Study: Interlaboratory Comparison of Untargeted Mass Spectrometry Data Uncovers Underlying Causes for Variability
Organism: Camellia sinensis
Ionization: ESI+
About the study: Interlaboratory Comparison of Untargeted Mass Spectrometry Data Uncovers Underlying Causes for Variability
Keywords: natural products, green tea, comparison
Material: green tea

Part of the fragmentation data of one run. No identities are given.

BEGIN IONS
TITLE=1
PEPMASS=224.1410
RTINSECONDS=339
58.066 3
60.081 2
79.054 9
91.055 4
93.071 33
97.968 2
99.970 3
100.113 14
101.951 13
121.066 28
122.068 2
137.964 4
141.936 3
143.120 4
165.056 100
166.055 7
166.066 5
182.961 3
END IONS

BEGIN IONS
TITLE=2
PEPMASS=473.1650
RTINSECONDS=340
149.024 7
193.050 6
341.066 15
342.068 3
385.091 43
386.095 8
429.118 100
430.122 23
431.123 4
END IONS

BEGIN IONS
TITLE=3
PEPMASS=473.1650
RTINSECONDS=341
149.025 8
175.040 2
193.050 5
341.066 19
342.069 4
385.092 45
386.097 10
429.118 100
430.122 28
431.125 5
END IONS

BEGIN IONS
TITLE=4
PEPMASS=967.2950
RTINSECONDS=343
191.972 10
385.067 9
392.933 11
403.299 19
474.741 10
495.128 100
593.235 10
603.978 10
625.401 10
654.390 12
664.438 11
675.169 10
676.773 11
679.879 13
773.323 10
855.022 10
871.000 11
874.959 17
END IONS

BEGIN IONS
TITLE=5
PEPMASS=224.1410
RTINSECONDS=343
58.064 5
79.055 9
91.055 4
93.070 36
94.074 2
100.112 10
101.952 14
119.049 5
121.066 27
143.120 5
165.055 100
166.059 10
182.963 2
END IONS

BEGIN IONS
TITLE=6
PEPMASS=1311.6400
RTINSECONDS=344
163.058 16
321.084 10
339.092 21
419.323 9
479.350 6
511.363 5
529.371 5
530.375 6
541.366 6
601.380 5
655.168 100
656.173 25
679.423 14
680.427 11
855.458 6
END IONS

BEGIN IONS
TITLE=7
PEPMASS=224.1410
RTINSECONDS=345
58.065 4
60.081 4
79.056 7
91.055 3
93.070 42
94.074 3
97.969 4
99.968 3
100.112 10
101.950 15
119.051 5
121.066 30
122.070 2
141.934 2
143.119 5
165.055 100
166.059 11
END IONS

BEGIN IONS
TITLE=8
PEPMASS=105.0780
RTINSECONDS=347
77.039 65
79.055 100
80.058 5
103.055 79
END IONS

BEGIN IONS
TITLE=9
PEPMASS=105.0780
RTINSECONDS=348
65.041 6
77.038 44
79.054 69
80.056 10
81.036 5
89.038 5
93.043 6
103.054 100
END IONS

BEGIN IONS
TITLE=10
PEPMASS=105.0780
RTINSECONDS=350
54.033 45
64.018 11
65.031 10
65.040 11
77.040 19
79.054 100
80.049 38
81.035 23
END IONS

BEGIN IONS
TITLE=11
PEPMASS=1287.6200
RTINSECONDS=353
163.061 5
419.338 7
625.160 100
626.158 26
627.155 5
685.407 16
686.404 6
END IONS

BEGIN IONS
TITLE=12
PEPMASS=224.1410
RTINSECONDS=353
58.065 3
60.081 2
79.055 5
93.071 28
99.970 2
100.113 7
101.950 7
119.051 4
121.066 27
137.964 5
138.975 4
165.055 100
166.058 13
END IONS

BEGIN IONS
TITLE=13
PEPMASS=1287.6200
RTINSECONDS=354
339.093 8
350.292 8
401.321 13
435.322 14
519.382 11
553.378 19
571.414 8
625.158 100
626.159 11
685.403 32
712.162 20
857.381 8
980.956 8
983.435 8
1045.869 13
1166.030 8
1252.628 16
1272.592 8
END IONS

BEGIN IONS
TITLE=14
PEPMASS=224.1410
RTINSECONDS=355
58.065 4
60.081 2
79.055 6
91.055 2
93.071 33
94.074 4
99.969 2
100.113 6
101.950 16
102.926 2
119.049 6
121.066 30
122.069 3
138.972 3
142.974 2
165.055 100
166.059 14
END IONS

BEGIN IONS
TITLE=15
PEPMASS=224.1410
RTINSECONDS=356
58.064 2
60.080 2
79.054 7
91.055 4
93.071 35
94.073 3
97.969 2
100.113 9
101.951 13
119.051 2
121.066 29
122.071 3
142.979 3
143.118 3
165.056 100
166.058 14
END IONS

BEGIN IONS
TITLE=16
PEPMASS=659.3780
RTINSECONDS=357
184.072 5
207.094 13
207.106 11
223.130 7
269.137 10
283.151 100
284.152 20
301.018 5
315.167 7
315.180 18
351.067 5
359.213 8
409.169 5
475.229 17
529.305 4
537.139 6
548.746 5
597.320 8
END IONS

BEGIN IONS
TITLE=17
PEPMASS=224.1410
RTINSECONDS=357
58.064 3
60.082 2
79.055 6
91.054 2
93.070 29
100.113 6
101.951 14
119.048 8
121.066 32
122.068 3
138.971 3
142.975 2
165.056 100
166.058 17
END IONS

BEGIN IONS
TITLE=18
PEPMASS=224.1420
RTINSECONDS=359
58.065 8
60.080 2
79.055 6
91.055 3
93.070 38
94.073 3
100.112 9
101.951 11
119.051 5
121.065 29
137.963 3
165.055 100
166.058 10
182.962 2
END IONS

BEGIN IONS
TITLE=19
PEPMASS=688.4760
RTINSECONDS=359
131.049 100
184.072 13
209.136 14
229.160 39
273.187 18
283.150 14
318.153 19
321.051 18
377.045 22
409.167 12
419.335 47
420.325 16
437.338 35
529.106 23
537.362 15
558.526 15
599.121 28
613.385 16
END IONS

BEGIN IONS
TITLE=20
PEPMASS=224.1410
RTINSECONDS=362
58.065 4
60.082 2
79.055 8
93.071 34
94.075 2
100.112 5
101.941 3
101.952 12
119.050 6
121.065 28
122.069 2
137.967 4
141.933 3
143.119 3
165.055 100
166.058 8
182.965 2
END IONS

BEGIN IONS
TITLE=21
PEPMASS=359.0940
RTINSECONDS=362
119.086 26
123.037 51
131.052 41
137.096 33
138.085 24
152.155 21
202.166 28
221.078 23
236.857 23
276.142 28
283.129 23
286.114 21
287.028 33
303.216 23
309.217 22
319.196 28
331.197 21
344.047 100
END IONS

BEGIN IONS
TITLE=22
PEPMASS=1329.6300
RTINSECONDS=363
625.158 100
626.161 23
627.163 7
727.416 71
728.420 30
729.422 8
END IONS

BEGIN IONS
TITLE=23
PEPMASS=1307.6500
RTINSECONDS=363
131.050 43
163.062 45
295.103 20
309.083 19
339.094 56
407.332 20
419.331 54
420.336 23
437.344 23
479.350 19
537.372 53
538.375 29
555.384 100
556.389 45
585.394 20
627.405 23
731.415 67
732.418 31
END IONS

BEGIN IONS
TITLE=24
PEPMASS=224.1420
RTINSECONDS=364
58.065 4
60.080 3
79.054 7
91.053 4
93.070 38
100.112 10
101.951 14
119.049 7
121.065 34
122.070 2
137.965 4
142.973 3
165.055 100
166.059 13
182.961 2
END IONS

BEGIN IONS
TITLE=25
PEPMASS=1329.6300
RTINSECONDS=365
625.160 100
626.160 21
627.172 11
634.219 6
727.420 64
728.424 24
729.430 7
END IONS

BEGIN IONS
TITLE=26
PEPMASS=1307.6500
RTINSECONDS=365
131.049 36
163.061 31
295.101 20
307.082 16
309.083 18
339.093 51
401.321 17
419.336 28
420.336 19
437.343 23
497.361 27
537.371 54
538.380 18
555.383 100
556.385 31
585.396 30
627.410 19
731.410 26
END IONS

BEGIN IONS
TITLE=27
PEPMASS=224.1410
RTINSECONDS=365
79.055 8
91.053 3
93.071 36
94.076 3
98.038 2
100.112 5
101.951 13
119.049 3
121.065 25
137.963 2
142.977 2
165.055 100
166.058 12
175.149 3
END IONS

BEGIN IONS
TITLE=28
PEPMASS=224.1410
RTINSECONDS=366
58.066 5
60.082 3
79.055 7
83.087 3
91.056 5
93.070 27
94.074 4
95.086 3
99.969 2
100.111 5
101.951 11
119.049 4
121.066 38
122.069 3
138.969 3
165.055 100
166.059 10
175.152 2
END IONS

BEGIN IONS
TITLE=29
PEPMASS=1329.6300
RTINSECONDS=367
440.361 9
625.157 100
652.747 9
673.267 19
711.400 9
727.418 32
728.365 11
728.425 10
778.418 11
861.436 13
992.437 12
1054.534 9
1137.434 10
1206.053 8
1229.654 12
1230.583 10
1295.601 13
1298.575 11
END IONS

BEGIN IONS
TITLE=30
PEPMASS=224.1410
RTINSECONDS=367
58.064 5
60.080 3
79.054 8
91.055 3
93.071 31
94.073 2
99.972 2
101.950 11
119.049 3
121.066 27
122.070 2
137.964 2
139.968 2
141.934 2
142.978 2
165.055 100
166.059 17
END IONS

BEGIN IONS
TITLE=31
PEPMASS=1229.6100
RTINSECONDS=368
220.989 7
229.161 11
465.149 7
567.455 7
625.161 100
626.146 9
626.173 10
851.883 8
867.781 9
872.482 10
881.470 9
1075.282 7
1080.466 12
1096.552 7
1133.009 7
1161.116 8
1169.397 9
1217.015 10
END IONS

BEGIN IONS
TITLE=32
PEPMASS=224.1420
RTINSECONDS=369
58.065 3
77.039 2
79.055 6
93.070 35
94.072 3
100.112 4
101.950 12
119.051 3
121.065 20
122.069 3
137.967 3
141.934 2
165.056 100
166.058 8
182.965 2
END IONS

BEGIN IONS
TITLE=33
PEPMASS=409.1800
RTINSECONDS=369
93.071 23
171.100 49
175.151 24
184.076 26
196.123 31
203.142 28
214.967 23
240.058 24
246.974 25
255.085 36
257.044 100
309.159 30
329.152 36
353.336 45
371.166 36
375.230 33
393.288 24
395.315 24
END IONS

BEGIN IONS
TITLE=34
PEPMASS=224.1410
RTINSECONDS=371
79.054 12
91.053 3
93.070 31
100.112 5
101.950 15
119.049 4
121.066 29
122.068 2
138.971 4
143.121 3
165.055 100
166.060 15
END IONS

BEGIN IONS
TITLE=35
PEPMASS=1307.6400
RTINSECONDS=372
131.049 16
163.058 12
211.147 14
401.321 39
419.330 100
420.333 26
437.341 39
438.346 16
479.352 38
497.363 17
567.387 31
568.385 13
585.396 24
627.395 20
627.418 12
645.418 35
646.413 19
687.416 14
END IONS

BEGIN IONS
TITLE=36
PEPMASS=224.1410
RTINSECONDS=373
58.066 3
73.960 2
79.056 8
91.055 3
93.071 32
94.074 2
100.112 5
101.950 12
119.051 4
121.066 40
122.071 2
137.969 3
165.055 100
166.058 15
END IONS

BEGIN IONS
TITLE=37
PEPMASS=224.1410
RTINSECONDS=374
58.065 3
60.080 4
79.055 11
91.054 5
93.071 31
100.113 6
101.951 13
119.047 5
121.065 35
122.068 3
137.966 2
138.973 3
165.056 100
166.058 13
182.965 2
END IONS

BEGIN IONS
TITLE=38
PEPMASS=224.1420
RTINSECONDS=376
58.065 3
60.081 5
79.055 6
91.057 3
93.070 35
100.113 4
101.951 14
119.051 5
121.065 33
122.069 3
137.966 3
149.022 2
165.055 100
166.059 12
END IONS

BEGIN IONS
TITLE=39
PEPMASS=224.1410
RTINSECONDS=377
58.065 4
60.080 2
79.054 9
83.085 2
91.056 2
93.071 31
94.073 2
100.112 3
101.951 20
119.050 5
121.066 37
122.067 4
165.055 100
166.058 10
END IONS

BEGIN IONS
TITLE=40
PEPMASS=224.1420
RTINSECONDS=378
58.065 3
60.082 3
79.055 7
91.053 2
93.070 32
99.971 2
100.113 7
101.950 9
109.102 2
119.052 3
121.066 28
122.071 3
165.055 100
166.058 10
182.962 3
END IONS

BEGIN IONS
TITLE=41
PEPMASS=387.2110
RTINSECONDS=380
71.085 4
105.070 82
106.074 7
149.027 22
175.014 16
187.150 4
213.157 4
213.191 4
227.138 4
232.079 4
275.059 5
275.073 9
307.077 4
331.132 100
332.138 15
333.136 5
336.001 4
387.207 15
END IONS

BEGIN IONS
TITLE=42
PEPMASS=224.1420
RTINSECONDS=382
58.066 3
60.082 3
79.055 10
91.055 3
93.071 28
94.074 4
100.112 3
101.950 12
119.047 3
121.066 36
122.068 2
165.055 100
166.059 6
182.959 4
END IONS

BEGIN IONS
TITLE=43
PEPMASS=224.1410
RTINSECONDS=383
58.065 3
60.082 3
79.056 8
93.070 46
99.969 3
100.112 6
101.951 16
119.050 4
121.066 35
122.070 4
138.977 3
142.976 5
165.056 100
166.059 13
182.964 2
END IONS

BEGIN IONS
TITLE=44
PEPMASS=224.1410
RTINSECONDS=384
58.066 4
79.055 11
91.055 4
93.070 46
94.075 4
99.970 3
100.112 8
101.950 18
119.048 3
121.066 32
122.073 3
137.963 3
138.972 3
142.977 4
165.055 100
166.058 14
167.058 2
182.958 3
END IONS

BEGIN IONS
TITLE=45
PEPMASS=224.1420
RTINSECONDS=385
58.066 3
79.054 6
91.055 4
93.070 31
94.073 3
100.113 3
101.951 8
119.049 6
121.066 27
138.971 2
142.980 3
143.955 3
165.056 100
166.058 16
181.923 2
END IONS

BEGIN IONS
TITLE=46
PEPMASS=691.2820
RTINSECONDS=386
139.039 15
145.103 25
184.076 68
283.151 100
284.153 47
289.057 19
335.038 15
337.187 15
343.157 17
477.243 17
487.212 37
515.368 18
629.394 14
658.264 15
672.354 20
672.443 15
676.400 70
676.432 49
END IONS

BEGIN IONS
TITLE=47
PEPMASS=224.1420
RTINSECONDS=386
58.065 4
60.082 2
79.055 4
91.053 3
93.071 31
94.074 3
100.111 4
101.951 11
119.050 4
121.065 31
122.070 4
143.119 2
143.959 3
165.056 100
166.061 9
182.961 3
END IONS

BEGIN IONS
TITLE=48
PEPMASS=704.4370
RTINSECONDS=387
133.104 3
184.074 100
185.077 4
291.159 3
335.262 3
365.147 3
487.305 3
536.284 3
545.385 3
659.135 3
686.411 2
688.419 13
690.437 14
END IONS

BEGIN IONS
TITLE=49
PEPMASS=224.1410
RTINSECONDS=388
58.066 3
60.081 3
79.055 8
91.056 4
93.070 31
100.116 2
101.950 11
119.049 3
121.066 37
122.069 2
165.056 100
166.057 10
END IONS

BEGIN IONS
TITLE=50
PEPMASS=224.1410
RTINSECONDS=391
58.065 4
60.082 5
79.055 9
81.019 2
91.055 3
93.070 28
94.073 3
101.949 11
119.054 3
121.065 30
122.070 2
138.973 2
165.055 100
166.058 7
END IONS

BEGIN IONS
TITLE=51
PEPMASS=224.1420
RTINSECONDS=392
58.067 3
79.054 6
93.072 30
100.112 4
101.951 12
119.049 3
121.065 28
122.069 4
138.972 3
142.980 2
165.056 100
166.058 12
END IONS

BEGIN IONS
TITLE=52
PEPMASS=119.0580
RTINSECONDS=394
58.063 12
59.074 5
65.041 5
77.040 17
79.058 4
89.042 4
91.055 100
92.058 5
98.130 3
101.004 4
116.055 7
END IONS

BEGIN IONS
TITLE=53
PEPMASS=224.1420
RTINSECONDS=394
58.064 2
60.082 3
79.054 6
93.070 31
100.113 2
101.950 10
119.051 3
121.066 31
122.070 4
141.933 2
142.976 2
165.056 100
166.058 12
182.959 4
END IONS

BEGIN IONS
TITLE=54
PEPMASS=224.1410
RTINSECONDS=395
58.065 2
79.055 7
91.053 3
93.071 33
94.069 2
99.970 3
100.114 5
101.951 17
119.050 6
121.065 33
122.071 3
165.056 100
166.059 10
182.956 2
END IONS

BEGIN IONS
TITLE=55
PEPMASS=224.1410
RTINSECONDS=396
79.055 12
93.070 32
94.077 3
100.112 5
101.950 10
119.051 6
121.065 25
122.067 3
137.965 2
141.935 3
143.118 2
165.056 100
166.058 9
END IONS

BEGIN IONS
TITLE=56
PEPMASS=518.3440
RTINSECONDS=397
86.098 3
104.108 51
105.111 3
184.073 100
185.076 7
258.110 2
335.262 2
500.316 21
501.315 7
502.318 2
END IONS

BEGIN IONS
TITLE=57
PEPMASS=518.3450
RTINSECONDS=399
104.109 45
121.105 5
159.112 5
183.111 4
184.074 100
196.920 10
259.203 5
277.221 4
321.274 4
335.258 6
340.290 8
393.239 5
479.296 6
481.172 4
500.293 5
500.310 10
500.381 5
501.323 6
END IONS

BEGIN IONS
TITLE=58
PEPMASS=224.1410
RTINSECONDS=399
58.066 2
60.080 3
79.054 8
93.071 39
99.970 2
100.114 2
101.951 7
102.925 3
119.050 4
121.066 36
138.969 2
165.055 100
166.060 9
END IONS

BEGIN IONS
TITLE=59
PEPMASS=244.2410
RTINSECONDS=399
62.060 77
71.085 24
81.067 16
85.104 20
109.102 19
120.082 12
120.956 12
124.088 100
136.117 12
161.981 13
165.169 13
173.138 15
183.171 25
202.922 15
226.220 62
227.062 13
227.199 97
228.206 32
END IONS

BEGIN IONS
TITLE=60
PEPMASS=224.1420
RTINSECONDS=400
58.067 6
79.054 13
91.055 3
93.070 31
100.112 4
101.950 12
102.926 2
119.050 3
121.066 30
122.069 3
137.966 5
138.967 2
141.939 2
165.055 100
166.059 9
END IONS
